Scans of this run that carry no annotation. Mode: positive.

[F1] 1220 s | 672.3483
WEAK, <15% at m/z 547.199	629.405	431.248	474.281	566.353	612.456	630.385.
STRONG, >15% at m/z 655.558	614.532	654.567	577.100	627.246	637.525	636.903	557.710	306.738	599.439	663.874	466.201	641.682	635.304	186.220.

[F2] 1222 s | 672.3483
WEAK, <15% at m/z 577.143	355.409	612.365	609.514	296.337	596.216.
STRONG, >15% at m/z 655.356	627.280	637.292	614.344	654.213	640.403	616.386	635.951	562.399	664.326	330.306	490.341	569.869	318.265	222.191	663.026.

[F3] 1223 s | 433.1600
WEAK, <15% at m/z 244.964	376.162	223.016	215.108	335.198	415.300	322.917	378.078	271.269	322.030	416.291	417.443	361.309.
STRONG, >15% at m/z 377.125	320.970	279.029.

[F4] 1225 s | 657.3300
WEAK, <15% at m/z 543.196	313.122	314.127	181.027	315.128	489.136	284.115	283.112	488.134	599.259	487.128	227.048.
STRONG, >15% at m/z 601.264	545.201	600.261	544.199	657.327	369.186	370.189	371.192.

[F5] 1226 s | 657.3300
WEAK, <15% at m/z 544.272	545.238	543.277.
STRONG, >15% at m/z 600.362	601.337	599.489.

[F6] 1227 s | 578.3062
WEAK, <15% at m/z 541.330	550.599	520.383	477.270	486.109	242.101	321.190	323.992	449.276.
STRONG, >15% at m/z 560.408	561.396	546.219	570.156	364.679	533.457	543.522	522.654	207.046	435.372	391.945	299.762	476.162.

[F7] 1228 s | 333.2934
WEAK, <15% at m/z 221.095	273.216	247.204	189.154	291.192	271.196	193.187	225.118	261.229	298.221	287.312	249.154	219.215	297.211	199.031	265.226	195.164.
STRONG, >15% at m/z 315.292	316.263	277.176	305.301	151.193.

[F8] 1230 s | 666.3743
WEAK, <15% at m/z 335.179	279.116	271.208	453.126	433.157	223.053	215.144.
STRONG, >15% at m/z 621.315	509.189	565.252.

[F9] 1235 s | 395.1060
WEAK, <15% at m/z 323.260	339.731	297.182	359.381	331.289	231.086	367.318	350.417.
STRONG, >15% at m/z 339.058	377.279	165.011.

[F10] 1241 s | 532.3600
WEAK, <15% at m/z 532.360	319.111.
STRONG, >15% at m/z 431.238	375.175	487.301.

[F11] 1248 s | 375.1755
WEAK, <15% at m/z 239.239.
STRONG, >15% at m/z 319.112	375.175	263.049.

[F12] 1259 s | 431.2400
WEAK, <15% at m/z 395.279	413.080	210.951	361.029	375.115	320.922	394.309	392.309	263.049	335.180	271.207.
STRONG, >15% at m/z 375.175	98.985	319.112	208.955.

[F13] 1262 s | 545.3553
WEAK, <15% at m/z 220.134	467.539	425.270	513.168	522.243	391.261	485.326	297.185	479.868	307.289	267.120	362.273.
STRONG, >15% at m/z 318.290	527.400	317.214	316.212	489.309	249.152	339.214	536.801	334.347	248.158.

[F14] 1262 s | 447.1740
WEAK, <15% at m/z 271.141	215.096	241.091	176.979	429.331	159.071	243.131	431.176	361.123.
STRONG, >15% at m/z 391.104	335.112	279.063	258.961	222.995.

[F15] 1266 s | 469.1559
WEAK, <15% at m/z 241.217	433.236	452.381	405.323	437.361	441.387	381.348	351.235	397.386	409.310	329.177	460.465	383.249	277.285	395.386	273.189	217.204.
STRONG, >15% at m/z 451.353	375.253	413.158	423.216	427.199.

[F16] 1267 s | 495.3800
STRONG, >15% at m/z 285.176	267.165	303.187.

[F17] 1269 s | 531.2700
WEAK, <15% at m/z 390.314	514.324	292.308	360.211	302.220	512.527	240.050	303.117	389.263	522.083	475.192.
STRONG, >15% at m/z 485.337	486.369	513.381	359.242	471.339.

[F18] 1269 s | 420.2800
WEAK, <15% at m/z 293.138	233.233	232.229	294.141	102.092.
STRONG, >15% at m/z 420.284.

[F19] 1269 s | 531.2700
WEAK, <15% at m/z 240.131	302.225	475.168	303.153	472.349	389.313	252.191	512.184.
STRONG, >15% at m/z 485.411	486.470	513.379	514.359	390.286	471.352	359.239	292.335.

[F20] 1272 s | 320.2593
WEAK, <15% at m/z 303.223	257.244	234.194	310.758	250.216	267.244	284.283.
STRONG, >15% at m/z 264.044	262.978	302.333.

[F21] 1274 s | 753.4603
WEAK, <15% at m/z 697.427	543.199	526.296.
STRONG, >15% at m/z 525.278	753.469.

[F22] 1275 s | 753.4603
WEAK, <15% at m/z 697.448	526.226	543.233.
STRONG, >15% at m/z 525.294.

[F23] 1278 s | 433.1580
WEAK, <15% at m/z 244.948	215.123	223.007	335.181	415.323	376.381	416.249	322.676	159.111.
STRONG, >15% at m/z 377.088	321.022	279.073.

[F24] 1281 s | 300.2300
WEAK, <15% at m/z 265.295	246.092	268.261	280.344	254.276	272.276	256.075	116.137	225.229	258.065	186.231	263.171	200.149	184.107	240.206	245.028.
STRONG, >15% at m/z 282.205	281.256	227.203	264.200	228.077	283.210.

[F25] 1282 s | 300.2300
WEAK, <15% at m/z 265.237	243.190	268.250	254.266	247.187	212.116	246.179	211.110	263.304	258.292	240.173	184.144	226.195	225.146	255.260.
STRONG, >15% at m/z 282.196	227.096	281.158	264.221	228.189	283.216.

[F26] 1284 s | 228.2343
WEAK, <15% at m/z 149.168	209.047	130.105	163.171	182.149	175.029	144.096	74.108.
STRONG, >15% at m/z 210.231	191.954	100.090	147.189	72.007.

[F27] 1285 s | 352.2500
WEAK, <15% at m/z 223.078	292.296	266.227	316.319	240.174	220.230	280.284	178.072	317.295	267.179.
STRONG, >15% at m/z 222.130	193.120	238.140	306.228	335.304	221.102	350.339	334.279	192.086	194.079.

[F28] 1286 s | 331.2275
WEAK, <15% at m/z 175.120	219.180	289.341	257.282	299.089	261.208	314.358	303.343	205.185	108.127	285.230	221.274	233.223.
STRONG, >15% at m/z 313.336	252.958	254.963	271.285	231.197	203.183	301.341	275.089	295.306.

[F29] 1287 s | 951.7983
STRONG, >15% at m/z 934.680	723.498	933.709	919.964	937.381	532.199	839.837	932.924	884.133	745.595	914.046	627.626	888.707	943.035	443.212	533.251	607.601	313.388	611.297	507.475	652.661	317.190.

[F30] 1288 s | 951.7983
STRONG, >15% at m/z 933.439	891.477	723.274	934.420	701.515	894.175	465.480	724.385	695.427	766.624	942.870	848.540	887.657	857.592	908.694	905.064	808.379	668.443	880.556	915.556	793.592	641.003.

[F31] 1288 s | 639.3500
WEAK, <15% at m/z 526.187	489.145	433.156	395.096	394.093	331.131	471.128	393.092	410.300	337.208	429.048	366.879	138.004.
STRONG, >15% at m/z 583.253	527.190	582.251.

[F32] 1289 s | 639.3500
WEAK, <15% at m/z 621.403	433.152	411.259	579.371	581.363	584.291	412.324	527.312	489.192	568.382	624.345	603.253.
STRONG, >15% at m/z 583.263	622.357	582.291.

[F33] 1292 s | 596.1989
STRONG, >15% at m/z 108.045	117.011	195.043	352.254	323.923	182.931	292.703.

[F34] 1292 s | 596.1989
WEAK, <15% at m/z 540.138	369.162	577.452.
STRONG, >15% at m/z 579.124.

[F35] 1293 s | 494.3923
WEAK, <15% at m/z 303.187.
STRONG, >15% at m/z 285.176	494.392	267.165.

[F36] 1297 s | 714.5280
WEAK, <15% at m/z 283.166	228.234	487.302	319.110	133.087	189.847	597.711	346.730	98.058	135.964.
STRONG, >15% at m/z 375.174	431.237.

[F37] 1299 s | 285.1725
WEAK, <15% at m/z 121.015	203.094	285.172.
STRONG, >15% at m/z 153.005	171.016	137.010	219.089	237.099	221.104	155.020.

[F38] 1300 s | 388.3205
WEAK, <15% at m/z 332.139	133.088	371.291	300.807	371.237	346.756	193.063	100.009	147.158	265.821	127.151	114.916.
STRONG, >15% at m/z 388.319	269.250.

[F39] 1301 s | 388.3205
WEAK, <15% at m/z 332.159	325.289	259.168	347.192	315.261	333.118	380.243	311.291	352.272	357.239	360.120	329.305	372.067	319.139	343.380	353.371	241.199	278.233.
STRONG, >15% at m/z 371.266	370.134	277.157	269.225.

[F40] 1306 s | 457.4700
WEAK, <15% at m/z 411.358	397.397	413.381	440.337	429.269	421.112	425.289	412.753	415.402	351.246	371.448.
STRONG, >15% at m/z 229.212	228.206	230.174	439.302.

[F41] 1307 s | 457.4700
WEAK, <15% at m/z 413.420	411.401	421.389	440.497	399.319	401.257	377.423	429.410	369.363	393.434	394.411	313.222	412.382	344.216	259.321	283.242	415.684	379.275.
STRONG, >15% at m/z 229.232	228.223	230.255	439.284.

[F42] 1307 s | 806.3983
WEAK, <15% at m/z 184.075	493.097	359.085	415.147	579.180	369.121	274.710	233.759	185.037	559.642	180.115.
STRONG, >15% at m/z 370.177	588.345	117.011	152.008	219.175	228.234	241.158	523.108.

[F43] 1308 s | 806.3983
WEAK, <15% at m/z 523.166	241.105	589.326	228.216	788.876.
STRONG, >15% at m/z 579.179	588.392	370.170.

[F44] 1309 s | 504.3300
WEAK, <15% at m/z 251.106	297.067	298.072	252.109	363.292.
STRONG, >15% at m/z 431.237	375.174	487.300.

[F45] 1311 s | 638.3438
WEAK, <15% at m/z 581.247	525.184	394.092	393.089	337.027	117.092.
STRONG, >15% at m/z 582.250	526.187.

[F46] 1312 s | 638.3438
WEAK, <15% at m/z 621.445	583.295	629.556	526.306	620.610.
STRONG, >15% at m/z 582.279	581.335.

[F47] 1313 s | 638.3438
WEAK, <15% at m/z 621.289	583.264	526.305	629.639.
STRONG, >15% at m/z 582.268	581.282.

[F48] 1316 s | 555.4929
WEAK, <15% at m/z 495.336	393.254	497.431	519.453	328.204	447.277	547.088	485.279	382.733	303.099	349.036	283.123	171.132	214.206	324.145	479.563	523.443	256.164.
STRONG, >15% at m/z 538.488	537.426	278.270	499.236.

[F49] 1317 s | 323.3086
WEAK, <15% at m/z 295.176	223.274	267.270	211.146	263.296	233.280	306.232	147.048	155.116	165.123	199.171	163.143	193.026	281.283	169.168	291.258	149.121.
STRONG, >15% at m/z 269.181	305.274	278.339	287.238	282.189.

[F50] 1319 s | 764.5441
WEAK, <15% at m/z 487.301	319.112	261.223.
STRONG, >15% at m/z 375.175	431.238.

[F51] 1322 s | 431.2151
WEAK, <15% at m/z 161.027	281.146	141.042	399.233	95.118.
STRONG, >15% at m/z 224.982	431.213	375.196	337.201.

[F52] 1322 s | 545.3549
STRONG, >15% at m/z 317.200	316.199	315.129	314.128	313.123	375.161	243.210	489.132	334.201	201.026	515.995	164.980	313.664	121.048.

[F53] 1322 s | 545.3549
WEAK, <15% at m/z 471.425	403.361	399.339	510.606.
STRONG, >15% at m/z 489.246	316.247	317.257	527.377	315.100	318.185	434.233	513.344	488.117	517.456	485.410	536.813	314.212	353.224	528.239	433.250	481.421	499.458.

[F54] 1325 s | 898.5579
WEAK, <15% at m/z 881.668	565.214	796.924	482.484	863.401	720.505	509.183	871.621	674.274	569.314	622.205	810.612	743.269	813.427	870.632	353.430	591.451	565.889	842.692	531.436.
STRONG, >15% at m/z 621.437	880.604.

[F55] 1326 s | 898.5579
WEAK, <15% at m/z 881.481	565.514	880.446	509.369	692.635	622.784	412.138	333.138	392.280	558.486	219.102	864.822	838.809.
STRONG, >15% at m/z 621.367.

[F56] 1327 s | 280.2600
WEAK, <15% at m/z 244.217	165.210	179.176	163.112	224.264	243.261	264.219	142.126.
STRONG, >15% at m/z 263.244	245.206	262.220.

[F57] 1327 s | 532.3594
WEAK, <15% at m/z 532.358	319.111.
STRONG, >15% at m/z 375.175	431.238	487.300.

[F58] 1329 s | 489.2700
WEAK, <15% at m/z 376.180	302.247	195.036	375.165	231.186	456.296	146.815	144.145	106.084	436.446	202.169.
STRONG, >15% at m/z 210.111	431.215	377.179.

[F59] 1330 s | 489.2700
WEAK, <15% at m/z 472.335	376.212	457.226	434.183	426.287	454.499	302.289	453.301.
STRONG, >15% at m/z 433.224	431.195	210.054	432.221	377.177	471.323.

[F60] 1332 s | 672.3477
WEAK, <15% at m/z 654.490	577.155	459.281	463.316	173.038	421.213	611.262	627.433	567.493	472.246	625.679	407.427	503.334	663.532	406.255	353.255.
STRONG, >15% at m/z 655.496	637.164.

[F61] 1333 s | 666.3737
WEAK, <15% at m/z 335.180	279.117	453.127	271.208	433.157	223.053	215.144.
STRONG, >15% at m/z 621.315	509.189	565.251.

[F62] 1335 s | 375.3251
WEAK, <15% at m/z 111.025	93.118	358.196	109.099	216.130	171.123	117.105	97.086	217.195	152.051	263.099	79.100.
STRONG, >15% at m/z 319.033	188.036	172.064	134.985	142.050	125.004	107.062	155.134	170.077	153.022.

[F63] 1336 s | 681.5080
WEAK, <15% at m/z 419.715	649.696	453.328	562.757	276.295.
STRONG, >15% at m/z 195.084	681.509	588.505	663.757	664.464	621.298	661.499	519.439	622.316	660.167	605.568	666.331	467.402	487.207	569.336	345.385	294.319.

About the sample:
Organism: Mus musculus
Acquired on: LTQ Orbitrap Velos
Preparation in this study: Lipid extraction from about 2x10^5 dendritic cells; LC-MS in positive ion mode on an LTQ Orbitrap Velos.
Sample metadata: treatment: West Nile virus wild type (WNV-NY); material: dendritic cells; method: lipidomics, positive mode, LTQ Orbitrap Velos; time: 24 h
Dataset: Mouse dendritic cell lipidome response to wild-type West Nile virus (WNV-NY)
